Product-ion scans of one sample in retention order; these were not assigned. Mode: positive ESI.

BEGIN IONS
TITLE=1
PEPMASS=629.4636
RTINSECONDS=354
275.259 100
107.070 75
89.058 25
355.215 20
274.885 19
86.103 18
90.064 17
96.853 16
416.259 14
341.254 14
143.103 14
275.310 13
106.889 12
108.073 12
230.200 12
255.178 12
602.397 12
341.199 11
551.403 10
230.082 10
213.217 10
229.082 10
276.261 10
356.210 10
546.401 10
212.171 9
232.058 9
237.214 8
END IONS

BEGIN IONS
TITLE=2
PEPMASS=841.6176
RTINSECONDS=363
296.295 100
399.358 61
297.296 24
400.359 17
298.303 5
END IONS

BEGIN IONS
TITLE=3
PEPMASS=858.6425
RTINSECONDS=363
296.294 100
399.358 75
297.298 18
400.356 15
385.288 8
363.315 7
460.296 6
399.426 5
781.523 5
133.082 5
177.113 4
239.230 4
401.375 4
END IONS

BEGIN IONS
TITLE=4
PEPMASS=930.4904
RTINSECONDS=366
385.291 100
339.157 73
386.296 44
487.233 28
849.533 24
340.162 19
850.531 12
387.303 9
407.263 8
342.173 7
142.936 7
465.245 6
357.168 5
488.235 5
341.153 5
385.351 5
339.226 5
232.968 5
261.959 4
487.536 4
489.230 4
634.366 4
269.144 4
END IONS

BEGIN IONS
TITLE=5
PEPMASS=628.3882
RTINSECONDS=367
317.176 100
120.956 39
318.178 25
551.361 19
317.226 17
426.363 16
335.265 15
142.941 15
317.099 15
407.352 14
335.187 14
212.133 13
253.201 13
301.279 13
139.967 13
138.964 13
386.289 11
387.188 11
589.406 11
319.161 11
313.034 10
463.273 10
546.401 10
369.158 10
339.145 9
430.317 8
359.211 8
172.941 8
END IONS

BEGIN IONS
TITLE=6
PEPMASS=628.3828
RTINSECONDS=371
317.177 100
120.957 56
318.180 30
208.972 25
335.141 24
529.370 18
531.394 17
429.305 16
481.267 16
336.187 16
545.389 16
358.187 15
547.368 15
303.100 14
371.155 14
339.167 12
189.054 12
149.020 11
430.329 10
122.834 10
387.165 9
190.970 5
END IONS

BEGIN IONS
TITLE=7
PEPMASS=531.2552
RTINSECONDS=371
531.257 100
411.307 12
452.397 11
451.299 9
529.232 9
324.777 9
172.087 8
520.007 8
413.332 7
454.377 7
221.077 7
452.164 7
428.311 6
405.268 6
283.104 6
391.783 6
193.061 5
453.388 5
449.264 4
511.983 4
513.779 4
427.298 4
443.209 4
363.258 3
281.877 3
408.339 3
528.529 3
452.654 2
END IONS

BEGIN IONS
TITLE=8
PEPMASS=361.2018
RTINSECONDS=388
281.243 100
281.279 14
327.222 10
324.337 10
283.251 8
128.150 8
282.248 8
232.080 7
346.189 7
336.715 7
209.156 7
330.152 7
359.129 6
343.273 6
195.119 6
202.182 6
301.175 6
250.085 5
END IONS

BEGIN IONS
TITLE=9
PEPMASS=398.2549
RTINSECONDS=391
296.297 100
297.296 34
354.255 34
296.368 26
396.234 25
197.221 22
107.064 21
362.183 20
379.308 20
315.222 18
180.914 18
257.773 17
260.263 17
133.091 16
239.147 14
335.134 14
316.225 14
287.193 13
319.028 10
291.189 7
177.107 5
END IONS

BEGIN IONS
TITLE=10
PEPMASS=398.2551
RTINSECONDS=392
296.293 100
319.288 29
339.189 24
124.126 23
268.261 23
85.103 21
273.338 21
378.159 20
396.191 20
317.247 17
288.201 15
289.211 14
254.189 13
251.171 13
271.206 13
229.745 13
283.147 12
316.218 12
84.115 12
361.185 11
197.226 11
297.310 11
225.128 10
296.854 5
296.748 5
END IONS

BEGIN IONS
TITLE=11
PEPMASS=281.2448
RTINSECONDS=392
281.242 100
150.027 65
149.021 63
95.081 30
109.096 30
151.019 26
150.061 25
168.033 24
161.091 23
263.257 19
221.157 15
139.112 13
167.027 13
206.085 5
177.123 5
END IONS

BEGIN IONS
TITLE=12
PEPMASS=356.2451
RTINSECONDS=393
259.261 100
276.289 71
260.262 67
197.225 55
296.290 54
99.114 34
113.131 34
277.293 28
336.321 27
141.159 26
106.089 26
127.151 26
297.296 22
349.314 22
149.105 22
241.251 21
86.104 20
353.817 20
85.098 20
331.302 20
129.072 20
80.873 16
313.287 15
339.347 15
233.095 14
258.326 11
275.307 11
277.123 9
END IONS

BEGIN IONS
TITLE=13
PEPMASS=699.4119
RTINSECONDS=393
281.244 100
282.249 19
361.202 16
276.286 6
362.204 4
619.438 4
END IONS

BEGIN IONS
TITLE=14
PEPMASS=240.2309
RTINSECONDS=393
240.232 100
81.026 9
183.185 8
217.020 7
125.130 5
116.847 5
182.186 2
END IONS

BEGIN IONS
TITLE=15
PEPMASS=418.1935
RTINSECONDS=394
395.174 100
289.206 46
315.216 37
413.191 34
377.167 29
397.171 21
397.211 18
281.243 17
333.241 17
396.127 17
89.060 17
269.181 16
398.227 16
297.206 15
253.184 14
265.154 14
251.165 13
287.190 13
317.216 12
355.225 12
303.093 12
215.865 12
271.190 12
228.896 11
406.414 11
270.176 11
315.158 11
378.175 11
END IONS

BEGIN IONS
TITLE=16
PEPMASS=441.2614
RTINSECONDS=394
103.049 100
386.153 26
344.885 21
315.112 20
107.066 20
318.194 20
396.175 20
383.170 19
416.166 18
281.174 17
104.053 16
316.232 16
148.037 15
364.305 15
398.096 15
415.266 15
363.269 15
397.181 14
341.324 14
399.168 13
404.704 13
331.052 12
255.239 7
397.208 7
439.267 7
301.721 6
254.239 6
417.181 6
END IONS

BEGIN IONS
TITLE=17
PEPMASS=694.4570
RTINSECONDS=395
276.288 100
356.243 38
277.291 36
281.243 28
197.222 27
614.487 21
278.304 20
259.262 19
356.282 14
259.305 13
113.136 13
260.259 13
99.119 13
133.086 12
657.904 12
97.098 12
357.263 12
443.033 11
180.134 11
262.281 11
396.167 10
615.504 10
214.063 10
354.334 10
254.037 10
161.116 10
198.222 10
289.177 10
END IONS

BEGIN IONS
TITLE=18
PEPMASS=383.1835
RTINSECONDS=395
383.183 100
142.938 50
104.068 21
85.105 19
89.058 18
99.113 17
187.032 16
179.065 16
367.209 15
233.184 14
107.072 13
142.163 13
161.038 12
322.303 11
197.224 11
303.231 10
364.327 9
309.138 8
367.411 8
END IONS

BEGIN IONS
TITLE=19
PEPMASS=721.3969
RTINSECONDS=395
383.185 100
385.185 22
384.185 18
639.433 11
621.439 11
192.782 10
281.243 10
144.935 10
133.103 10
383.084 9
689.784 9
134.086 9
210.114 9
133.085 9
116.873 8
684.447 8
671.448 8
619.432 8
636.410 7
282.244 7
670.935 7
673.925 7
383.337 7
559.486 7
315.194 7
283.262 6
495.350 6
641.496 6
END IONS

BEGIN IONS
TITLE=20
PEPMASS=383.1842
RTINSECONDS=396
383.184 100
333.197 13
117.090 13
142.935 11
163.111 10
381.382 10
184.075 9
325.304 9
274.174 9
318.364 9
282.248 8
324.867 5
END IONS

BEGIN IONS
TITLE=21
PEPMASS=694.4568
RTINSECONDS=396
276.286 100
281.245 37
356.247 33
259.262 23
197.226 22
133.083 20
357.247 19
361.200 17
614.483 16
662.087 14
597.475 13
271.259 12
384.179 12
278.314 11
134.091 11
523.245 10
355.892 10
599.474 10
354.337 10
612.457 10
279.204 10
127.146 9
691.374 9
413.181 9
619.488 9
279.087 9
354.259 9
419.189 9
END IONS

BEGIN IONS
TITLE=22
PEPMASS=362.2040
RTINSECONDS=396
281.244 100
282.246 20
163.081 12
107.068 12
232.074 10
280.844 10
192.104 9
283.241 9
250.095 8
328.266 8
178.114 8
284.209 6
280.194 6
284.061 6
262.993 5
89.060 4
END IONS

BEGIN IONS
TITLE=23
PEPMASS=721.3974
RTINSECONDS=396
383.186 100
384.183 31
619.444 21
427.394 19
385.194 16
133.105 16
314.217 14
351.700 14
286.311 13
383.236 13
395.242 13
273.250 13
386.184 12
207.881 12
671.497 12
341.240 12
283.248 11
372.750 11
674.916 11
583.442 11
673.921 11
277.135 11
641.496 11
719.056 11
339.226 10
303.232 10
322.307 10
497.317 10
END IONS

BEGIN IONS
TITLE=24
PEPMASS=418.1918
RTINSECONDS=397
395.177 100
377.168 61
271.194 58
413.187 51
315.219 43
396.182 35
289.201 32
89.058 29
404.240 28
279.868 28
270.184 28
277.102 26
313.206 26
295.195 25
207.194 24
397.172 24
253.198 24
334.243 24
281.237 22
282.068 22
307.222 22
316.223 21
320.279 21
114.094 21
379.168 21
396.298 21
225.901 20
269.177 20
END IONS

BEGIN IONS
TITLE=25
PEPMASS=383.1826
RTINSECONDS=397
383.184 100
127.143 13
148.056 13
269.856 12
252.092 11
324.326 11
326.650 11
323.321 11
142.163 10
322.303 10
142.946 10
282.251 7
126.962 7
256.081 7
END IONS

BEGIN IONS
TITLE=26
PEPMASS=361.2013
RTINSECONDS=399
281.248 100
251.184 42
195.124 33
95.043 32
339.659 25
166.942 22
282.255 21
313.235 21
END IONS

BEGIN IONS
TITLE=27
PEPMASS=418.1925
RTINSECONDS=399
395.178 100
315.221 36
413.184 28
307.233 25
378.178 25
287.146 25
223.140 24
281.221 23
310.080 23
377.168 23
290.208 22
253.182 21
164.962 21
269.167 21
272.196 21
297.204 20
396.183 20
397.218 19
190.948 19
270.189 18
287.191 18
321.226 18
271.193 17
418.189 17
156.176 16
271.223 16
317.220 16
296.348 16
END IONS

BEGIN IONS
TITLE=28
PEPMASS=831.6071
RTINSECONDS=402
324.327 100
449.373 43
427.388 42
428.209 31
369.296 28
427.212 26
370.298 25
450.381 24
325.335 22
346.312 20
429.214 19
428.393 16
371.297 15
751.515 15
243.151 11
171.842 10
427.316 10
449.250 10
574.016 10
444.185 10
430.425 9
455.213 9
826.412 9
385.239 9
450.277 8
146.098 8
310.304 8
326.336 8
END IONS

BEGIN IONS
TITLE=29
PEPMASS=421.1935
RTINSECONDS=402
325.271 100
405.227 52
326.270 33
289.206 29
251.164 20
253.188 19
287.192 18
327.276 17
341.244 15
190.959 15
359.248 14
272.196 13
397.198 13
281.187 13
421.198 12
406.234 12
180.991 12
288.185 11
285.172 11
342.236 11
181.042 10
271.193 10
297.202 10
269.177 9
318.256 9
319.906 9
360.250 9
419.336 8
END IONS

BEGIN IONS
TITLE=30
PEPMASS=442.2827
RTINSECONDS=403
107.069 100
303.288 53
383.245 29
187.027 28
384.247 12
347.320 9
304.291 9
108.075 8
361.249 7
189.026 6
385.252 6
421.189 5
85.097 5
363.308 5
89.058 4
124.992 4
133.088 4
415.206 4
END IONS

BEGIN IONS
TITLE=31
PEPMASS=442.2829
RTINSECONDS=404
107.070 100
303.288 49
187.025 49
383.243 26
384.243 8
89.063 7
167.876 7
205.033 6
383.306 6
188.031 6
166.088 5
425.428 5
269.175 5
303.893 5
421.688 5
422.203 5
108.073 5
440.211 5
232.126 5
362.319 5
421.207 5
387.130 4
423.226 4
304.289 4
347.313 4
360.275 4
430.701 4
END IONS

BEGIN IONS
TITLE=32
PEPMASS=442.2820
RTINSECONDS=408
383.243 100
107.069 94
347.313 90
187.026 59
303.290 58
422.194 45
440.212 37
421.198 29
124.990 29
151.095 29
148.097 28
201.087 28
133.084 27
319.220 26
359.245 25
199.130 24
334.232 24
432.808 24
99.113 23
411.713 23
384.257 22
231.064 21
385.247 21
187.048 20
269.183 20
227.002 20
341.236 20
141.157 20
END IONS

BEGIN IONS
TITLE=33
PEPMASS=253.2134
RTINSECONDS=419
253.214 100
169.984 11
197.118 10
229.992 8
126.953 7
199.927 5
107.085 5
149.088 4
200.234 3
199.868 3
END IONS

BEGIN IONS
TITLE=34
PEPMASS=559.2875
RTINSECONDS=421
559.289 100
439.337 13
329.297 6
480.394 6
455.329 5
479.398 5
133.086 5
480.328 4
195.108 4
243.131 4
168.110 4
380.222 4
215.121 4
556.273 4
205.085 3
286.287 3
320.895 3
177.110 3
257.069 3
283.171 3
459.776 3
232.125 3
455.434 3
482.563 3
440.351 3
330.300 3
471.237 3
479.327 3
END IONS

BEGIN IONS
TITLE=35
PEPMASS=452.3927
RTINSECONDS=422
435.375 100
452.394 60
133.086 45
351.209 43
89.058 41
318.088 41
436.380 37
283.184 30
406.763 30
370.111 28
367.198 27
287.321 23
436.501 20
329.297 20
367.884 19
437.494 18
284.990 16
437.710 13
243.989 12
436.762 12
284.296 11
438.160 9
285.252 8
END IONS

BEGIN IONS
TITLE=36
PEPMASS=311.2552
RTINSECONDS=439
311.256 100
295.274 10
107.965 9
249.049 7
184.134 7
181.053 7
256.266 6
223.095 6
295.298 5
203.899 5
END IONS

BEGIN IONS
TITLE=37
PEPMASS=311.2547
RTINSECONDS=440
311.257 100
195.136 11
135.113 10
256.015 10
225.146 9
253.213 9
277.221 8
261.187 8
268.258 7
135.039 6
308.098 4
237.116 4
142.960 3
END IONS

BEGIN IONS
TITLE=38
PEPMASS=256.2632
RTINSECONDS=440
256.262 100
131.113 11
224.151 7
239.024 6
176.114 6
200.197 5
161.887 4
190.915 4
88.074 3
END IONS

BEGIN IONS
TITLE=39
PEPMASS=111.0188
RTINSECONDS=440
87.003 100
96.010 90
97.030 66
99.014 66
99.097 31
END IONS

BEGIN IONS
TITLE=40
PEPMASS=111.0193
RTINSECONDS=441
98.023 100
87.003 71
99.014 58
96.102 56
100.011 51
79.017 48
98.010 33
96.008 31
99.954 27
99.900 13
END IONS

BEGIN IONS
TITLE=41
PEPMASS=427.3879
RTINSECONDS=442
324.325 100
325.327 41
427.382 30
90.973 25
247.245 23
425.133 22
405.225 22
259.062 22
133.094 20
115.075 20
347.308 19
425.223 19
326.331 18
309.273 17
411.197 17
325.373 15
324.169 15
322.310 11
423.884 11
321.946 9
371.102 9
238.938 7
END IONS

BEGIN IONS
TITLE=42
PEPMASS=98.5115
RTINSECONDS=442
96.008 100
88.024 60
79.017 43
92.057 43
END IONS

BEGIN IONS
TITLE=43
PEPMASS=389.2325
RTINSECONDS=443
309.275 100
312.282 21
149.018 20
387.277 18
190.822 17
367.172 16
222.879 16
373.231 15
154.929 15
132.100 14
321.084 13
386.364 13
311.882 12
310.277 12
311.281 10
309.384 7
311.675 6
325.144 6
END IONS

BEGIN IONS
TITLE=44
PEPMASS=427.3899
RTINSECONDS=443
324.325 100
427.389 53
309.275 42
325.330 37
325.179 19
347.312 17
172.887 16
187.027 15
348.123 14
314.908 13
391.264 13
375.246 11
281.147 10
326.328 6
END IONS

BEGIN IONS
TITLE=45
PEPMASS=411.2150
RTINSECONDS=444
411.214 100
142.940 21
113.128 9
115.111 9
388.187 9
173.153 9
107.066 9
375.188 7
85.098 7
391.327 6
407.955 6
369.163 6
326.144 5
371.926 5
345.192 4
406.058 4
143.182 4
END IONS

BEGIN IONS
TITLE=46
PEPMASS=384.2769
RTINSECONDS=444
287.297 100
304.319 90
225.256 55
155.175 45
161.016 44
226.266 42
167.876 35
127.144 34
288.302 33
113.128 30
305.316 30
177.129 27
324.341 27
99.111 26
149.108 25
216.031 24
322.118 24
324.319 23
304.785 21
370.367 19
304.056 11
111.113 6
END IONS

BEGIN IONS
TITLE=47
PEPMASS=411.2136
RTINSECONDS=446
411.214 100
142.941 18
311.302 9
190.959 8
129.063 8
125.032 8
148.059 8
216.180 7
333.194 7
364.878 6
374.680 6
226.260 5
170.900 5
355.814 5
391.213 4
END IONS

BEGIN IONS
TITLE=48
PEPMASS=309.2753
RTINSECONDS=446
309.274 100
281.157 61
154.956 51
199.865 38
209.119 38
291.253 36
217.117 35
213.854 29
184.166 28
END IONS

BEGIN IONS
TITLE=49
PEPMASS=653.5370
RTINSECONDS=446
283.258 100
287.293 92
141.160 79
155.177 71
225.254 67
133.088 55
177.115 52
142.165 50
462.658 49
211.124 47
199.121 46
311.285 45
487.296 40
540.313 40
191.003 39
168.105 39
267.315 39
573.444 39
651.404 38
164.100 37
221.143 37
169.205 36
203.006 36
442.828 36
99.119 33
254.141 33
156.174 33
122.102 32
END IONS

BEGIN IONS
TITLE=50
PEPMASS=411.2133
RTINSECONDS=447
411.215 100
142.936 11
321.344 6
273.918 6
307.172 6
210.112 6
361.144 6
129.115 6
331.248 6
334.182 5
225.256 5
144.943 4
369.255 4
162.995 3
248.243 3
392.350 3
331.273 2
396.963 2
END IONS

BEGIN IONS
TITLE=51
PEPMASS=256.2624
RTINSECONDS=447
256.262 100
221.137 27
97.102 25
209.136 22
131.102 21
END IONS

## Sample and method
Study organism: Homo sapiens
Acquired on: maXis
Study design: Personal beauty products brought in by volunteers were analysed by LC-MS/MS to catalogue ingredients that later appear on skin. The products were sampled before the study (T0) and when volunteers returned to their normal routine (weeks 7-9). Each run is one product from one volunteer.
Method: UPLC-Q-TOF maXis positive mode
Material: personal beauty product
Dataset: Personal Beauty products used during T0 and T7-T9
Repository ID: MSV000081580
